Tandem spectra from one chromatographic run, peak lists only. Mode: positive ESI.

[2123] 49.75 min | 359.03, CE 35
    212.10	14.3
    317.90	6.0
    323.04	5.4
    326.98	5.1
    330.60	5.4
    331.29	6.0
    339.02	6.8
    340.91	100.0
    342.04	16.3
    358.96	7.3

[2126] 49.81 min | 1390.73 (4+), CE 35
    1201.42	47.1
    1315.95	74.5
    1438.04	68.3
    1480.66	94.7
    1523.82	37.7
    1543.68	37.5
    1561.75	51.3
    1594.56	60.3
    1632.57	100.0
    1670.12	40.1

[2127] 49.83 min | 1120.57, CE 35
    878.59	18.2
    1006.45	17.6
    1007.47	52.3
    1075.58	20.1
    1084.53	16.5
    1085.75	27.5
    1092.57	40.0
    1101.85	31.3
    1102.69	100.0
    1103.61	82.9

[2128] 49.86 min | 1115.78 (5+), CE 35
    758.46	58.3
    932.59	64.4
    964.59	60.5
    1045.71	61.7
    1097.47	56.5
    1099.25	100.0
    1103.41	80.5
    1201.83	40.2
    1225.16	54.2
    1228.66	80.9

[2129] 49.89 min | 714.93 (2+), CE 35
    383.31	18.5
    601.27	58.0
    670.19	22.3
    695.17	25.1
    696.32	80.9
    697.13	100.0
    758.43	22.9
    932.51	51.9
    933.60	21.3
    1045.54	30.6

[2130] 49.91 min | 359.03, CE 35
    212.05	13.0
    313.12	5.0
    314.93	4.4
    327.08	4.9
    330.29	4.5
    331.15	4.4
    338.98	8.3
    340.88	100.0
    342.09	13.5
    358.95	7.8

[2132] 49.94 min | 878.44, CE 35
    692.33	11.7
    761.34	17.0
    765.43	50.0
    779.62	11.6
    833.25	21.1
    843.58	12.0
    850.40	64.6
    859.68	26.6
    860.47	93.4
    861.40	100.0

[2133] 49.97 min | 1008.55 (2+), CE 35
    758.56	38.7
    836.74	100.0
    932.51	73.7
    951.06	97.6
    951.76	44.5
    971.49	68.6
    989.87	41.9
    990.85	42.2
    1045.54	91.5
    1201.70	78.0

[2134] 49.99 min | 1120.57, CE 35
    878.56	16.5
    991.43	23.5
    1007.48	54.4
    1021.55	24.7
    1075.42	17.6
    1084.88	12.0
    1092.64	49.5
    1101.82	31.6
    1102.62	72.9
    1103.56	100.0

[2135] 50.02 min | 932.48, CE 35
    758.50	20.8
    817.72	21.2
    884.68	23.2
    885.81	27.3
    888.16	16.8
    896.33	34.1
    902.60	54.8
    913.95	85.5
    914.71	100.0
    915.59	45.1

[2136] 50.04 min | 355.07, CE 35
    266.99	100.0
    284.79	12.0
    310.99	7.3
    314.02	6.6
    335.16	9.4
    336.31	14.0
    337.02	44.3
    338.05	4.8
    339.10	4.2
    354.80	4.4

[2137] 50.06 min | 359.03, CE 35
    212.09	9.6
    314.96	8.4
    317.76	12.9
    323.03	6.9
    330.12	4.0
    331.11	7.2
    340.18	14.1
    340.98	100.0
    342.13	16.6
    358.77	9.6

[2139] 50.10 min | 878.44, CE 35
    763.56	13.1
    765.54	55.6
    779.31	18.3
    833.58	19.8
    843.29	18.0
    850.00	17.3
    850.62	43.5
    859.76	32.6
    860.56	84.8
    861.48	100.0

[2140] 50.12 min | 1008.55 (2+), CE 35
    758.42	38.2
    836.85	100.0
    932.59	61.1
    951.05	68.6
    952.02	68.3
    971.44	48.4
    990.53	46.8
    991.40	49.0
    1045.61	77.1
    1201.68	53.8

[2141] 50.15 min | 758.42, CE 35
    643.74	28.1
    698.61	46.2
    712.11	14.5
    714.28	35.2
    721.68	30.7
    722.61	30.5
    738.18	16.7
    739.73	100.0
    740.64	96.1
    741.55	71.0

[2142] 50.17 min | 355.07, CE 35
    266.96	100.0
    284.95	15.6
    311.14	8.0
    313.71	7.9
    319.02	5.1
    327.03	4.8
    335.05	5.2
    336.88	56.8
    338.10	6.9
    354.91	5.1

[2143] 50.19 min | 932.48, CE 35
    521.35	14.9
    741.58	13.8
    758.17	12.6
    818.04	35.1
    896.00	18.1
    897.45	12.9
    902.70	22.1
    913.83	52.0
    914.61	100.0
    915.58	42.2

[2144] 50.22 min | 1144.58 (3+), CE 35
    1097.76	44.4
    1104.99	57.9
    1110.52	43.9
    1123.82	66.4
    1125.67	95.1
    1126.62	56.4
    1127.78	39.9
    1129.42	91.1
    1130.31	52.6
    1343.73	100.0

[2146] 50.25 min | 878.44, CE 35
    551.36	14.7
    664.36	12.8
    765.45	46.9
    779.44	16.6
    833.49	24.5
    843.54	16.6
    850.43	61.4
    859.70	31.0
    860.50	84.9
    861.52	100.0

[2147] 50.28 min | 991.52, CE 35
    805.40	15.4
    877.51	37.0
    878.51	80.6
    892.52	18.0
    946.56	29.4
    956.43	19.7
    963.54	67.7
    972.59	38.9
    973.56	100.0
    974.58	90.1

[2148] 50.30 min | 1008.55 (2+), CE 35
    836.42	64.1
    837.23	56.7
    845.51	39.6
    932.50	78.5
    951.19	75.1
    951.89	100.0
    971.36	63.1
    991.27	70.1
    1045.59	60.4
    1201.64	56.4

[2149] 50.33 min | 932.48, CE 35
    817.75	19.7
    872.31	22.8
    885.87	22.8
    886.98	21.9
    888.45	26.7
    895.90	28.1
    902.55	36.0
    914.02	100.0
    914.67	44.8
    915.51	40.6

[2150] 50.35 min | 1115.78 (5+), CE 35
    932.31	36.2
    1045.64	37.6
    1095.34	47.6
    1096.41	48.7
    1097.58	61.7
    1098.71	40.1
    1099.74	100.0
    1103.32	38.3
    1220.36	47.8
    1343.63	40.7

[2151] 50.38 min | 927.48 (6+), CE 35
    790.85	21.0
    812.56	20.1
    865.20	15.1
    867.63	24.9
    880.97	22.5
    890.93	21.6
    900.75	15.2
    908.89	100.0
    909.95	30.2
    1157.53	16.0

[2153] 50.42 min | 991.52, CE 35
    664.61	14.7
    860.42	15.0
    876.55	26.2
    878.50	100.0
    892.63	26.5
    946.36	26.0
    963.70	61.6
    972.77	63.1
    973.68	75.6
    974.58	55.7

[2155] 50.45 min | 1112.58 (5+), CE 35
    836.80	41.0
    932.58	40.9
    958.93	61.9
    1045.51	45.2
    1053.28	78.6
    1171.24	64.4
    1201.55	66.2
    1220.94	49.8
    1224.89	100.0
    1225.67	51.2

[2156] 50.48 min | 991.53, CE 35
    860.47	14.5
    876.90	17.7
    878.47	69.3
    946.69	18.5
    955.05	19.2
    956.20	20.7
    963.66	49.4
    972.72	43.0
    973.54	100.0
    974.56	72.9

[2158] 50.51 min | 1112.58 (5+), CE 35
    958.80	55.4
    1053.26	98.2
    1171.93	61.4
    1201.58	62.2
    1220.80	50.3
    1224.78	95.4
    1225.43	100.0
    1258.42	60.8
    1282.09	62.4
    1437.76	56.4

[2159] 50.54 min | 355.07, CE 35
    266.48	4.9
    267.12	100.0
    284.84	15.8
    291.20	5.6
    311.05	4.6
    319.11	4.3
    327.16	6.6
    335.09	4.4
    336.89	45.8
    337.97	5.8

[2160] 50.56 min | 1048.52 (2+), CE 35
    966.68	29.3
    1001.69	31.1
    1003.97	33.8
    1011.59	26.3
    1021.57	26.7
    1028.47	31.0
    1029.62	85.3
    1030.27	100.0
    1030.95	63.7
    1031.74	30.6

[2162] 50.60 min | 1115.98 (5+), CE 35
    932.56	28.1
    964.19	26.4
    1043.79	26.4
    1094.69	26.1
    1096.87	40.9
    1097.79	34.8
    1099.28	28.8
    1103.19	100.0
    1228.94	40.0
    1257.58	25.3

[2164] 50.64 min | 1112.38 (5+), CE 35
    959.08	51.5
    1045.63	47.3
    1053.07	83.6
    1094.49	81.2
    1171.58	60.9
    1201.67	82.2
    1220.54	60.3
    1224.74	99.3
    1281.71	82.6
    1437.44	100.0

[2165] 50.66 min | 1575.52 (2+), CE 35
    1399.40	46.8
    1445.62	48.3
    1466.05	43.7
    1478.26	36.3
    1510.85	100.0
    1514.42	38.4
    1552.53	53.8
    1556.95	41.6
    1707.39	57.4
    1858.16	71.6

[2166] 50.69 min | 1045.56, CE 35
    758.43	23.4
    986.01	14.8
    998.36	15.9
    1002.88	23.2
    1009.59	18.6
    1015.52	45.8
    1022.23	17.8
    1026.82	89.6
    1027.67	100.0
    1028.56	48.0

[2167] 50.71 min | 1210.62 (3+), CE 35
    1008.95	67.2
    1084.34	92.8
    1166.50	25.2
    1191.49	51.0
    1192.46	100.0
    1194.80	35.8
    1339.18	27.8
    1406.39	25.2
    1461.29	32.5
    1742.24	25.8

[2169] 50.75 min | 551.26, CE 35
    252.19	12.6
    437.12	13.4
    456.93	10.5
    491.93	9.1
    506.20	14.5
    515.14	19.0
    523.28	23.5
    532.16	9.4
    533.03	100.0
    534.18	56.2

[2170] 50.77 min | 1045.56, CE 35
    740.95	14.3
    971.65	13.1
    1001.42	25.2
    1002.05	13.0
    1009.75	13.5
    1015.55	42.5
    1024.80	15.6
    1026.88	100.0
    1027.76	96.0
    1028.80	28.4

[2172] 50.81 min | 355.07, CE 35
    260.89	3.5
    267.09	100.0
    284.95	10.7
    311.15	4.5
    318.97	4.8
    336.40	11.9
    337.02	37.5
    337.96	3.5
    339.14	5.2
    354.85	4.2

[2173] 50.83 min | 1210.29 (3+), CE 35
    1105.91	22.5
    1163.59	23.7
    1178.67	38.9
    1183.72	24.0
    1188.65	25.3
    1190.37	25.3
    1191.50	100.0
    1192.48	31.2
    1327.83	30.6
    1335.22	23.2

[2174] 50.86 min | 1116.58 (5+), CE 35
    951.29	85.5
    1056.49	59.7
    1098.58	63.6
    1099.66	76.8
    1103.25	100.0
    1196.81	58.3
    1202.82	59.9
    1229.31	58.0
    1256.79	78.7
    1344.55	53.4

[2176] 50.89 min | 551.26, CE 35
    437.15	14.8
    504.72	13.6
    506.22	12.2
    514.98	22.8
    516.32	21.6
    523.19	22.3
    530.93	13.5
    532.44	45.1
    533.10	100.0
    534.16	99.7

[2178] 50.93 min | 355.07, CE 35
    267.00	100.0
    284.27	3.8
    285.06	8.4
    311.05	4.2
    327.20	3.7
    335.16	3.4
    336.37	7.8
    337.04	42.7
    338.06	6.1
    354.68	5.0

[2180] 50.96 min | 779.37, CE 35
    480.25	15.9
    551.45	16.8
    664.51	25.8
    666.44	25.6
    733.20	11.3
    734.42	12.9
    742.89	13.6
    751.41	19.8
    761.24	100.0
    762.48	58.7

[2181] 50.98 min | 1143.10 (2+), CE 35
    951.15	32.0
    1096.43	58.1
    1123.30	54.4
    1124.75	100.0
    1125.57	67.0
    1126.93	47.6
    1127.77	38.1
    1259.32	32.0
    1374.76	37.9
    1607.77	38.5

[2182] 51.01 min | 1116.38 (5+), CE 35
    1033.71	27.0
    1084.76	29.5
    1097.76	42.0
    1099.68	100.0
    1103.28	74.6
    1200.14	30.0
    1213.32	32.8
    1256.46	28.4
    1257.69	30.9
    1285.64	29.4

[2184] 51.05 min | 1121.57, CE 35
    989.43	13.5
    991.65	7.4
    1007.36	23.2
    1074.67	10.2
    1084.79	9.3
    1092.44	22.5
    1099.64	8.1
    1100.38	8.2
    1103.44	100.0
    1104.57	8.6

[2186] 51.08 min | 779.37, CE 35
    551.49	22.8
    647.22	15.9
    664.36	37.2
    665.15	18.7
    666.29	31.5
    751.33	28.5
    758.74	18.7
    760.38	23.0
    761.14	100.0
    762.28	92.0

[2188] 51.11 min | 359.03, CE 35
    212.09	5.9
    314.51	6.8
    315.17	4.5
    317.95	8.1
    323.00	6.4
    331.16	4.7
    340.31	17.9
    341.08	100.0
    342.07	12.2
    358.79	7.6

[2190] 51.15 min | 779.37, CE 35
    551.35	24.1
    664.47	39.7
    665.30	16.3
    666.33	29.5
    732.83	16.8
    743.06	18.7
    751.46	33.6
    760.55	29.8
    761.33	100.0
    762.45	63.9

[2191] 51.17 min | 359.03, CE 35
    212.16	8.2
    315.03	8.0
    317.86	10.6
    323.07	6.0
    331.08	5.7
    339.03	9.6
    340.31	17.8
    341.00	100.0
    342.02	9.2
    359.07	6.7

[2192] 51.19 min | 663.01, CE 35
    545.04	28.7
    549.06	20.1
    576.96	12.1
    603.87	13.9
    608.97	100.0
    619.21	13.5
    626.22	10.1
    627.08	18.5
    644.17	27.9
    645.01	88.5

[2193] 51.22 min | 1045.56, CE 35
    930.85	12.4
    931.81	9.4
    995.16	9.6
    1001.30	15.3
    1008.73	16.7
    1010.21	16.2
    1015.60	19.3
    1026.63	44.3
    1027.52	100.0
    1028.67	17.6

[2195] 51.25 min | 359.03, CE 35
    212.00	7.8
    268.95	6.0
    270.10	6.8
    315.01	5.4
    317.91	9.9
    330.38	5.5
    338.93	4.5
    340.31	17.2
    341.00	100.0
    342.25	8.2

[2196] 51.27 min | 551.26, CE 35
    252.25	10.8
    437.17	18.8
    456.91	18.7
    506.38	16.9
    515.14	19.8
    523.36	23.6
    530.97	19.3
    532.37	21.3
    533.14	100.0
    534.21	65.0

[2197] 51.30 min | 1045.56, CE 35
    758.48	25.5
    984.84	19.4
    998.84	20.4
    1001.38	40.4
    1005.22	18.5
    1014.59	21.8
    1015.85	35.5
    1026.74	100.0
    1027.63	88.2
    1028.68	25.3

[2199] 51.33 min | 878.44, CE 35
    761.34	17.4
    764.40	14.6
    765.34	57.3
    833.59	21.4
    843.29	22.8
    849.77	14.2
    850.59	58.5
    859.91	54.5
    860.59	89.3
    861.45	100.0

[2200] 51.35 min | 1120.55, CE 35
    893.77	28.3
    1006.01	28.9
    1007.67	68.9
    1033.93	30.4
    1082.89	31.3
    1088.73	33.5
    1092.44	74.7
    1101.76	52.2
    1102.68	100.0
    1103.67	54.9

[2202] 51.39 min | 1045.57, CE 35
    758.59	11.4
    930.80	19.8
    1001.26	20.8
    1002.05	15.9
    1006.58	15.1
    1008.86	14.1
    1013.32	11.8
    1026.39	31.1
    1027.49	100.0
    1028.56	26.6

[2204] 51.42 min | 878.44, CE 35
    764.06	14.8
    765.49	37.9
    779.46	19.0
    833.45	27.2
    842.10	17.2
    843.54	18.5
    850.58	43.6
    859.75	46.5
    860.58	83.6
    861.53	100.0

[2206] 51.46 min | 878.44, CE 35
    761.62	17.3
    763.59	22.7
    764.92	16.0
    765.58	45.2
    833.50	16.8
    843.47	19.6
    850.47	59.7
    859.51	46.9
    860.59	100.0
    861.61	78.3

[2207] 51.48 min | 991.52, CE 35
    860.34	14.7
    876.68	21.3
    878.56	57.8
    892.30	15.2
    946.47	28.8
    962.95	28.2
    963.63	35.6
    972.93	100.0
    973.71	80.8
    974.60	59.4

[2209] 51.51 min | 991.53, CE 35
    764.24	17.1
    876.66	23.7
    878.33	49.4
    931.78	17.1
    946.75	26.0
    956.10	17.5
    963.58	47.1
    972.62	37.7
    973.40	100.0
    974.44	65.4

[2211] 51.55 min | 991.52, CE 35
    876.84	29.8
    877.93	25.7
    878.55	67.1
    892.58	38.6
    946.12	19.0
    947.00	27.2
    963.59	50.8
    972.92	100.0
    973.54	91.3
    974.46	89.3

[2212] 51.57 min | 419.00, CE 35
    324.98	15.8
    377.99	9.8
    380.82	7.2
    383.13	7.7
    390.27	7.1
    399.18	10.7
    400.18	18.9
    401.04	100.0
    402.83	11.5
    419.08	6.4

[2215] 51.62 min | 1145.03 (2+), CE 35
    1038.99	38.7
    1098.29	41.0
    1098.95	30.5
    1108.50	36.8
    1117.82	31.9
    1124.72	34.7
    1125.95	64.5
    1126.73	76.1
    1129.51	100.0
    1266.69	32.9

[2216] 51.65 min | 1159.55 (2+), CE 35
    597.26	31.1
    1023.09	23.0
    1084.25	48.6
    1092.94	76.0
    1127.74	20.6
    1141.14	100.0
    1142.38	26.9
    1145.13	21.2
    1423.69	54.6
    1720.78	86.4

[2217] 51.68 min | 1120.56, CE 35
    765.40	26.2
    1007.50	89.7
    1056.86	30.5
    1082.28	29.4
    1083.92	38.0
    1085.44	61.2
    1094.08	39.8
    1102.00	79.5
    1102.63	91.7
    1103.46	100.0

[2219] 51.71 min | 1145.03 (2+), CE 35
    1070.12	76.1
    1074.38	17.1
    1079.00	100.0
    1109.43	17.3
    1124.98	16.6
    1126.84	77.1
    1127.52	83.7
    1129.99	31.9
    1423.41	17.8
    1720.80	69.6

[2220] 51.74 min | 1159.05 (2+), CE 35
    1084.10	23.3
    1092.01	26.3
    1093.04	64.3
    1119.13	26.2
    1131.75	36.9
    1135.61	37.9
    1136.86	25.2
    1140.42	100.0
    1141.21	29.7
    1720.80	26.9

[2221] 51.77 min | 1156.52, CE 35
    1019.86	37.8
    1081.51	48.9
    1090.26	100.0
    1123.10	37.4
    1129.86	56.9
    1133.58	36.0
    1134.32	39.0
    1137.98	77.9
    1138.88	89.9
    1139.74	45.0

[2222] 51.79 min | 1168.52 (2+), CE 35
    1101.36	13.3
    1110.63	21.0
    1127.73	11.7
    1137.08	47.9
    1145.76	39.0
    1146.73	19.3
    1150.07	76.2
    1150.86	34.1
    1153.16	14.0
    1159.25	100.0

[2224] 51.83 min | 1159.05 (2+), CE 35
    597.33	23.3
    1007.46	31.2
    1083.96	29.7
    1093.31	100.0
    1141.35	50.8
    1142.32	31.5
    1310.55	35.5
    1423.60	49.4
    1720.84	75.1
    1721.85	65.6

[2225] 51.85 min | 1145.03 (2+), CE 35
    1069.98	66.7
    1078.94	100.0
    1109.50	23.7
    1117.38	22.8
    1118.35	34.2
    1127.01	92.0
    1130.09	33.4
    1310.47	31.2
    1423.46	23.6
    1720.77	46.5

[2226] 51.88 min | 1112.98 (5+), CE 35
    1053.40	38.2
    1074.41	35.9
    1095.46	42.0
    1171.31	37.6
    1196.21	65.9
    1201.78	53.8
    1224.97	100.0
    1225.73	46.7
    1281.86	54.1
    1334.78	36.7

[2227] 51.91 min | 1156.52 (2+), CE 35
    1092.28	60.0
    1129.04	72.5
    1133.17	50.1
    1133.95	56.7
    1134.57	43.0
    1137.96	100.0
    1138.67	87.0
    1139.36	44.2
    1742.71	81.0
    1744.02	54.9

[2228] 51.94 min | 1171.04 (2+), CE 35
    1104.32	45.1
    1105.11	48.7
    1131.05	29.0
    1147.48	33.9
    1149.13	26.6
    1152.37	100.0
    1153.40	27.4
    1725.79	29.9
    1743.55	53.9
    1744.26	32.4

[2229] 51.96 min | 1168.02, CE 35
    1123.36	34.6
    1136.47	44.4
    1137.25	48.8
    1144.60	31.1
    1149.40	100.0
    1150.23	64.9
    1151.03	37.9
    1152.44	28.1
    1158.46	59.7
    1159.23	35.8

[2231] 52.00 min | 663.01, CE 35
    356.02	6.7
    527.02	8.0
    545.01	14.5
    548.35	9.4
    577.23	16.4
    603.81	7.0
    609.10	100.0
    643.02	8.5
    644.21	19.4
    644.94	42.0

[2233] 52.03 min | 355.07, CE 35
    267.10	100.0
    284.71	14.5
    311.08	6.2
    313.90	6.4
    327.19	4.3
    334.92	4.4
    336.91	51.4
    337.97	4.2
    339.15	5.3
    354.83	7.2

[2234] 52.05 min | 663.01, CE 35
    545.10	17.7
    549.17	10.0
    577.04	10.4
    608.99	100.0
    617.03	10.6
    626.92	11.9
    642.39	7.6
    643.21	8.7
    644.38	23.3
    645.08	42.2

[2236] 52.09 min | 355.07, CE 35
    266.98	100.0
    284.86	16.6
    309.08	3.9
    313.98	7.2
    327.01	3.9
    335.07	5.8
    336.36	9.0
    337.03	48.2
    337.94	4.6
    339.16	4.5

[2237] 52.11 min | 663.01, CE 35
    545.07	23.1
    548.95	19.9
    569.18	12.1
    577.05	13.5
    579.15	10.6
    603.28	11.0
    608.98	100.0
    643.33	16.3
    644.23	21.0
    645.07	68.7

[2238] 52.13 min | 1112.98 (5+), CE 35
    1053.26	62.6
    1094.64	50.3
    1139.47	68.9
    1201.42	84.5
    1202.17	41.1
    1220.63	95.2
    1225.03	100.0
    1282.23	72.9
    1343.64	53.2
    1438.48	49.7

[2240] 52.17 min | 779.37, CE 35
    551.26	26.5
    664.49	34.2
    666.31	28.1
    734.34	24.2
    743.25	30.1
    751.63	24.7
    758.88	25.8
    760.81	100.0
    761.55	84.9
    762.49	76.1

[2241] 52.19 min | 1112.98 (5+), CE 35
    1053.77	53.5
    1065.35	48.4
    1093.60	66.1
    1094.35	45.6
    1095.03	54.5
    1196.63	96.1
    1201.89	100.0
    1225.08	76.5
    1258.95	59.0
    1343.98	58.6

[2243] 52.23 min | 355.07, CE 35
    266.96	100.0
    284.93	15.9
    310.80	6.4
    313.40	4.1
    326.71	4.9
    334.96	7.0
    336.26	9.6
    337.04	47.3
    338.12	6.7
    354.89	4.5

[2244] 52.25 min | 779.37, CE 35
    551.34	24.2
    664.45	47.7
    665.44	24.2
    666.42	30.8
    742.88	32.3
    744.29	27.6
    751.16	22.1
    760.61	92.5
    761.38	100.0
    762.42	91.6

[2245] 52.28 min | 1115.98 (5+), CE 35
    958.66	39.2
    1079.84	45.5
    1091.51	40.8
    1097.38	100.0
    1098.71	48.9
    1099.73	90.5
    1100.63	45.0
    1103.15	95.5
    1200.03	38.3
    1224.36	39.1

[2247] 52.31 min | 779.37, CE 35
    551.27	22.1
    664.61	62.3
    666.42	45.3
    732.90	23.5
    742.74	25.7
    744.38	30.2
    751.42	22.9
    760.68	88.2
    761.36	100.0
    762.43	97.0

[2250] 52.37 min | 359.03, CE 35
    269.09	4.9
    313.16	5.8
    314.94	7.8
    317.87	7.6
    320.13	8.4
    323.10	8.3
    339.14	8.0
    340.30	28.4
    341.02	100.0
    342.16	7.3

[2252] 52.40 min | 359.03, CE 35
    212.22	5.1
    268.99	5.1
    317.14	5.7
    318.00	5.7
    322.76	5.1
    338.79	11.6
    340.28	19.2
    341.04	100.0
    342.04	7.0
    358.76	9.1

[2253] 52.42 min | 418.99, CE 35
    304.02	7.7
    324.13	45.9
    325.09	17.4
    374.43	9.3
    377.98	9.9
    383.17	11.7
    400.16	33.4
    400.97	100.0
    402.19	9.8
    403.10	10.7

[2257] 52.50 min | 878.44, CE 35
    761.41	10.6
    763.64	18.1
    765.52	34.6
    831.90	11.5
    833.49	15.4
    842.18	12.6
    843.50	13.1
    850.39	37.6
    860.28	100.0
    861.44	55.7

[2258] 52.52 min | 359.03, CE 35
    270.00	4.7
    313.24	4.8
    315.17	7.1
    317.75	15.4
    331.10	5.5
    339.06	10.2
    340.22	22.2
    340.99	100.0
    342.15	6.1
    358.89	7.3

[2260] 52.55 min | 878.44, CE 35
    761.35	13.8
    765.45	40.9
    779.48	17.4
    842.27	14.0
    843.52	16.8
    850.52	50.7
    858.85	14.2
    859.78	38.3
    860.53	100.0
    861.43	79.5

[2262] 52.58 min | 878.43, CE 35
    761.33	15.4
    763.90	24.4
    765.52	44.5
    832.15	22.8
    833.44	17.4
    842.24	16.8
    850.42	70.1
    859.77	48.8
    860.51	94.3
    861.43	100.0

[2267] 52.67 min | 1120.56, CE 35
    1005.80	39.4
    1006.79	40.0
    1007.67	50.8
    1074.31	36.3
    1075.90	40.4
    1089.31	39.0
    1092.17	48.5
    1101.65	59.8
    1102.58	100.0
    1103.52	71.7

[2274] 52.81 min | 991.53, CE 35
    876.92	43.3
    878.45	62.9
    944.76	32.2
    946.85	25.1
    954.79	22.8
    956.55	26.1
    963.54	25.3
    972.91	100.0
    973.83	88.6
    974.60	82.3

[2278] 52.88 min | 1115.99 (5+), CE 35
    964.17	38.2
    1021.96	29.1
    1095.32	32.1
    1097.18	26.7
    1097.81	29.3
    1099.03	100.0
    1176.21	29.2
    1270.35	40.7
    1334.00	28.0
    1343.83	30.6

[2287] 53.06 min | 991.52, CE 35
    876.88	35.5
    878.48	100.0
    944.72	37.8
    953.02	22.5
    955.38	24.8
    963.47	51.8
    971.20	17.2
    972.63	66.3
    973.56	71.5
    974.64	43.9

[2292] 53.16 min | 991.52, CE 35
    631.01	13.3
    877.07	34.4
    878.31	35.3
    892.56	9.7
    958.26	10.4
    963.52	21.4
    971.08	9.0
    972.94	100.0
    973.83	37.2
    974.69	34.1

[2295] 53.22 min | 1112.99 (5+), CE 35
    958.99	100.0
    1032.24	31.5
    1094.07	34.4
    1094.84	85.0
    1196.36	56.2
    1288.76	46.2
    1344.09	39.0
    1429.18	32.6
    1437.46	68.5
    1438.18	49.9

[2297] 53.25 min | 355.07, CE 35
    266.98	100.0
    285.01	11.9
    309.26	5.0
    310.73	4.4
    314.08	5.2
    325.91	4.0
    335.06	5.7
    336.25	12.6
    337.05	46.6
    338.04	5.0

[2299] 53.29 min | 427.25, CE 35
    333.15	12.8
    381.03	16.6
    382.96	24.4
    385.89	16.6
    391.27	17.6
    406.99	15.2
    408.34	26.8
    409.02	100.0
    409.95	23.0
    426.86	16.1

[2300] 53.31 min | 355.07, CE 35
    267.08	100.0
    284.79	11.4
    311.01	3.8
    313.87	4.8
    319.07	4.0
    334.80	4.0
    336.28	8.1
    336.99	43.5
    338.11	5.5
    354.77	6.2

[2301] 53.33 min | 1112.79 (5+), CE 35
    1053.17	85.5
    1054.02	58.0
    1087.32	50.5
    1092.62	63.5
    1094.39	52.6
    1143.86	61.6
    1196.45	81.3
    1201.50	57.6
    1220.74	55.1
    1224.76	100.0

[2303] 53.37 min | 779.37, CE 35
    551.20	24.1
    647.46	20.4
    664.61	57.5
    666.45	25.9
    743.02	25.3
    751.44	36.5
    758.99	23.7
    760.29	23.7
    761.16	100.0
    762.32	98.2

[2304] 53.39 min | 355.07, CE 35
    260.90	4.8
    267.05	100.0
    284.98	10.5
    308.99	5.8
    311.14	4.1
    313.96	4.2
    334.98	3.6
    336.36	10.4
    337.02	33.9
    354.73	4.7

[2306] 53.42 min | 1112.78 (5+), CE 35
    836.55	34.7
    1052.98	49.5
    1075.85	38.7
    1091.91	38.0
    1094.13	66.5
    1094.95	71.0
    1171.59	34.2
    1196.35	100.0
    1225.21	89.1
    1253.15	36.7

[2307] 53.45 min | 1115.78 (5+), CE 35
    964.72	49.4
    1000.80	37.8
    1055.93	33.3
    1078.77	39.0
    1094.47	31.1
    1097.06	33.7
    1098.14	33.7
    1099.13	58.3
    1101.93	32.1
    1103.38	100.0

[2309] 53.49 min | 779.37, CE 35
    551.23	17.5
    664.56	42.3
    666.43	34.9
    719.85	18.1
    732.94	16.2
    742.95	23.0
    751.49	21.6
    758.93	17.4
    761.20	100.0
    762.45	43.9

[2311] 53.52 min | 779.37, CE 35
    551.23	42.1
    664.42	37.6
    665.17	40.7
    666.44	33.0
    719.84	32.5
    733.13	30.9
    760.22	30.9
    760.99	100.0
    761.64	58.7
    762.43	88.4

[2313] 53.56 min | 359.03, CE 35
    268.05	6.8
    315.00	8.8
    317.96	12.3
    330.22	5.1
    331.11	5.0
    339.00	7.7
    340.20	20.5
    340.99	100.0
    342.05	7.8
    359.02	8.0

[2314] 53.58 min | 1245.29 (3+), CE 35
    1087.59	35.4
    1118.43	54.8
    1174.95	44.5
    1196.54	35.2
    1218.00	34.6
    1225.95	36.7
    1226.76	100.0
    1432.19	38.8
    1536.72	32.1
    1652.67	37.0

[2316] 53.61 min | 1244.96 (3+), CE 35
    996.17	66.2
    1088.60	56.4
    1130.85	71.3
    1201.67	50.4
    1223.25	49.4
    1226.44	89.0
    1227.47	100.0
    1231.66	48.0
    1413.02	44.4
    1624.44	52.3

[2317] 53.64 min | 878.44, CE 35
    763.94	25.7
    765.06	23.4
    765.69	20.1
    818.95	17.5
    833.57	27.8
    842.18	14.7
    850.48	46.9
    859.47	34.8
    860.43	100.0
    861.47	68.6

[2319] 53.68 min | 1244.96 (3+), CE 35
    1158.64	100.0
    1168.10	56.4
    1175.47	72.1
    1200.93	52.2
    1202.20	76.4
    1207.65	55.7
    1345.99	88.9
    1411.34	46.2
    1500.78	72.6
    1688.87	77.4

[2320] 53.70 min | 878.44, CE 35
    763.60	20.7
    765.38	51.9
    818.85	20.8
    831.70	18.3
    833.26	21.5
    842.10	21.4
    850.50	68.9
    859.66	62.6
    860.51	100.0
    861.51	77.3

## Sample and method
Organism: Homo sapiens
MS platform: Thermo LTQ XL
Preparation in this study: Sweat pooled, frozen, lyophilized; SDS-PAGE in 2 gels (175 ug peptides or 2 ug protein), slices excised, in-gel digested, reversed-phase nanoLC-MS/MS (Easy-Spray PepMap) on LTQ XL.
Fraction: gel slice 12
Method: gel loaded with 175ug_Peptide
Treatment: exercise on treadmill
Material: sweat
This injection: chromatography: Reversed phase; Easy-Spray PepMap 50µm x 150µm, 100Å, 2µm
Title: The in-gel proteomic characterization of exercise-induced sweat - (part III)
